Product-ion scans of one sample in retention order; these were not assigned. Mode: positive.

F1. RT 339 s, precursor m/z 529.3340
514.255 46
485.339 85
475.325 30
473.296 35
458.281 30
457.305 93
455.291 59
446.194 62
429.315 57
420.170 100
418.202 34
405.203 42
396.219 39
368.208 41
346.122 83
312.158 30
291.170 40
163.119 34

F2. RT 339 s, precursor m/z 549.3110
549.314 30
532.338 16
532.267 35
531.281 13
464.210 38
458.307 19
457.305 100
438.223 14
354.204 17
292.186 14
291.169 22
286.126 16
277.114 13
192.100 14
184.072 53
166.086 21
95.048 15
86.098 13

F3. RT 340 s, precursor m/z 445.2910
445.294 100
430.283 20
429.314 17
428.366 32
428.270 17
427.320 28
427.292 16
417.169 17
416.245 20
403.176 16
401.251 17
386.365 30
382.231 17
345.117 27
215.108 22
188.126 17
106.071 17
95.085 24

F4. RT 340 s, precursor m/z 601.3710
584.288 15
583.414 18
583.332 19
570.115 16
568.322 23
471.255 22
399.999 15
367.233 19
367.110 15
366.226 17
341.326 42
340.320 100
335.251 24
313.128 17
265.254 42
163.150 31
121.103 17
116.053 35

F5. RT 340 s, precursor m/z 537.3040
521.282 33
520.268 44
519.270 28
504.262 39
498.296 29
497.282 100
495.268 34
490.218 28
467.187 53
450.103 37
425.253 30
405.271 36
399.009 49
381.254 46
378.194 26
286.143 31
260.148 25
184.069 28

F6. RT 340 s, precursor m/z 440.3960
341.324 20
340.321 100
300.289 12
284.266 6
283.263 32

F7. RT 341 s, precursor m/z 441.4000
342.326 4
341.323 30
340.321 100
301.292 4
300.289 11
284.266 8
283.263 37

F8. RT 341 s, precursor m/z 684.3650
610.279 100
551.264 80

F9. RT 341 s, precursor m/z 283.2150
272.154 6
268.071 4
267.067 17
266.103 14
265.149 7
265.094 55
264.271 9
256.118 5
255.111 21
241.246 4
238.106 25
237.102 100
224.156 4
222.078 38
211.089 4
210.090 33
209.106 10
197.132 5

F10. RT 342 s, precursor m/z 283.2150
283.213 5
271.145 5
270.138 4
268.067 7
267.063 27
266.102 10
265.096 69
255.111 18
252.265 3
238.104 21
237.101 100
223.079 3
222.079 41
219.091 4
211.091 4
210.112 5
210.090 52
209.107 12

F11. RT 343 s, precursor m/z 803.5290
771.457 24
747.497 54
743.459 38
743.399 48
741.416 19
687.321 20
623.500 100
620.463 36
619.470 43
601.518 25
599.301 33
589.469 20
576.300 20
575.297 79
539.275 17
372.182 21
184.074 73
133.102 28

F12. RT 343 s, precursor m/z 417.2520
403.257 84
401.258 47
401.229 54
400.170 43
398.291 45
398.192 67
385.252 37
375.267 77
375.218 40
358.283 44
305.188 46
289.150 64
212.159 44
201.096 36
173.978 38
164.109 100
163.064 45
159.116 44

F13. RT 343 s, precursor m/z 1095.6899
1079.485 19
1078.483 70
1077.482 100
966.430 8
965.431 11
947.422 5
906.395 4
741.300 8
630.254 3
629.247 9
611.242 5

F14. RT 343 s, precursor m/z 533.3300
517.289 9
516.316 22
516.296 20
515.310 100
498.282 12
493.291 11
493.241 15
487.307 11
474.302 16
473.302 36
455.289 44
452.279 15
441.276 21
423.264 19
394.203 12
258.173 15
257.163 80
233.167 13

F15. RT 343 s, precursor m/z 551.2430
536.313 18
535.278 20
534.277 17
533.349 18
519.283 28
511.305 33
511.267 55
495.267 18
404.151 33
386.146 20
359.160 26
358.151 100
350.185 18
332.165 23
280.117 18
279.114 21
276.162 18
234.076 28

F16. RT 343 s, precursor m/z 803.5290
803.527 38
801.416 87
786.377 38
785.433 36
747.500 57
743.416 33
689.335 40
688.323 65
623.496 82
619.461 46
600.304 70
599.293 32
574.292 83
573.290 32
371.167 48
337.269 100
274.101 36
184.075 92

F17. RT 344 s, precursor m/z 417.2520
403.258 93
401.246 83
400.290 54
399.261 59
390.216 71
363.229 57
337.188 68
317.162 66
295.186 93
285.163 54
235.101 56
217.115 64
204.165 70
157.102 77
131.083 92
124.037 100
122.027 80
109.100 62

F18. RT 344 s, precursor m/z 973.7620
958.515 40
941.836 45
843.548 44
843.334 41
843.273 41
841.405 47
828.420 46
774.501 42
753.276 37
719.339 66
606.154 39
601.412 56
596.249 42
428.191 41
377.312 100
227.140 39
221.116 38
91.056 50

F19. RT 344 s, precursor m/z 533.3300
533.323 100
517.350 11
517.326 18
516.317 41
516.244 10
515.323 10
515.306 23
507.295 10
495.268 19
474.302 11
466.216 9
458.312 24
455.286 24
443.287 10
438.228 20
346.118 13
310.145 13
95.048 19

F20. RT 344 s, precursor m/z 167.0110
165.071 100
155.071 4
154.084 10
154.068 14
153.071 41
152.183 4
152.061 22
145.066 7
143.086 10
141.071 30
140.062 8
140.051 26
128.059 18
127.056 73
127.045 11
126.043 6
124.995 6
115.056 9

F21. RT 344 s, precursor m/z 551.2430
535.303 66
533.349 63
533.298 90
532.338 46
516.267 74
513.299 58
512.284 51
511.300 73
511.262 46
510.290 47
509.294 58
492.273 46
458.300 100
438.233 51
339.088 51
234.067 92
184.077 47
137.060 46

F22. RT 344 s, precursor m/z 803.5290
801.412 26
786.378 47
784.521 30
760.490 27
747.493 74
688.323 32
623.492 80
621.481 31
619.473 38
599.286 52
583.276 27
574.290 39
573.282 27
531.215 28
373.173 37
337.279 40
184.072 100
86.097 38

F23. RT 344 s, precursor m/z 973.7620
957.459 55
914.546 61
862.294 53
843.335 45
801.298 61
709.226 100
614.248 61
588.148 95
583.346 47
509.280 77
420.312 42
401.213 45
400.158 43
373.171 71
357.192 56
328.088 58
282.161 77
67.016 58

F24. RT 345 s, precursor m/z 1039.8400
522.343 5
521.341 29
520.339 100
503.330 5
502.327 15
184.073 23
104.107 9

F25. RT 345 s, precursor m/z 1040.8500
522.344 7
521.341 35
520.339 100
503.330 6
502.328 18
184.073 27
104.106 11

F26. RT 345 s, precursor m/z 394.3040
377.321 8
376.319 22
364.317 9
351.188 11
350.187 61
348.325 13
330.313 6
297.123 11
280.114 22
279.112 100
269.128 12
265.096 19
252.120 11
251.117 79
238.103 5
237.101 21
196.059 5
195.055 49

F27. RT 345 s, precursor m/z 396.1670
377.320 4
351.189 14
350.185 58
297.124 11
280.115 18
279.112 100
269.126 11
266.098 7
265.096 36
252.121 9
251.117 73
238.105 7
237.102 32
222.077 5
210.091 7
196.059 6
195.054 44
167.058 4

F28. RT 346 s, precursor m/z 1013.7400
997.544 47
996.545 100
995.562 24
984.568 14
983.550 23
902.516 17
901.519 37
884.507 19
883.508 38
867.490 10
866.488 26
865.500 17
839.494 12
838.506 13
838.475 13
659.387 23
509.216 26
491.207 11

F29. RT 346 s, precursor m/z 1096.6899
1080.486 7
1079.495 19
1079.442 7
1078.481 73
1077.479 100
966.426 9
965.427 15
948.405 5
947.421 5
935.408 5
929.454 5
741.322 5
741.295 8
629.259 8
611.245 6
539.138 8
428.051 5
254.954 5

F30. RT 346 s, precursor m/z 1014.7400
998.543 32
997.548 61
996.549 100
995.553 34
983.569 43
902.523 23
901.520 44
885.509 17
884.509 36
883.510 56
866.496 41
865.501 34
840.471 29
839.491 22
838.485 26
604.256 28
509.219 30
491.206 23

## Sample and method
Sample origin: Lecanicillium psalliotae
Mass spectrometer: Xevo TQ MS
Medium: brown rice
Strain: H35
Dataset: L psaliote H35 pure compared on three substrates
